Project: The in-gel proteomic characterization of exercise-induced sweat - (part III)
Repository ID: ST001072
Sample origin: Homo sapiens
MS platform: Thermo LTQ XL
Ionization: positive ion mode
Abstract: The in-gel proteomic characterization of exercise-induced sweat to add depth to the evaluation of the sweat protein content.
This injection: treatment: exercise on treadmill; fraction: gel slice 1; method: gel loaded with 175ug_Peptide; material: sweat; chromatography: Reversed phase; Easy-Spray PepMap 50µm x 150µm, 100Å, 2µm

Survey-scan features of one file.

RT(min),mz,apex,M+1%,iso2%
42.03,375.225,3.0e4,-,-
42.03,870.920,2.5e4,-,-
42.18,353.158,4.1e4,-,-
42.18,595.284,3.5e4,-,-
42.18,863.476,2.5e4,-,-
42.18,466.242,2.4e4,-,-
42.64,638.844,2.1e4,54,-
42.80,1163.597,1.4e6,61,18
42.80,1559.799,5.2e5,78,32
42.80,1415.560,3.8e5,62,24
42.80,1284.519,3.1e5,50,20
42.80,698.294,2.1e5,26,-
42.80,797.363,2.1e5,33,5
42.80,866.427,2.1e5,34,9
42.80,397.209,1.9e5,17,-
42.80,780.403,1.8e5,87,-
42.80,1066.544,1.5e5,45,17
42.80,569.251,1.3e5,17,-
42.80,1276.681,1.3e5,62,23
42.80,369.214,1.2e5,-,-
42.80,1391.709,1.2e5,89,30
42.80,385.130,1.2e5,18,-
42.80,926.406,1.1e5,36,-
42.80,795.390,1.1e5,34,-
42.80,1155.477,1.1e5,62,22
42.80,498.213,1.0e5,19,-
42.80,1811.762,9.1e4,87,46
42.80,1462.746,8.6e4,72,32
42.80,582.302,8.1e4,53,-
42.80,363.188,6.6e4,-,-
42.80,1698.677,6.1e4,80,49
42.80,359.121,5.7e4,-,-
42.80,979.512,5.7e4,45,17
42.80,555.278,5.5e4,22,-
42.80,642.763,5.2e4,82,-
42.80,724.353,5.1e4,45,-
42.80,415.165,4.2e4,-,-
42.80,462.257,4.2e4,25,-
42.80,906.384,4.0e4,79,-
42.80,1040.449,4.0e4,48,-
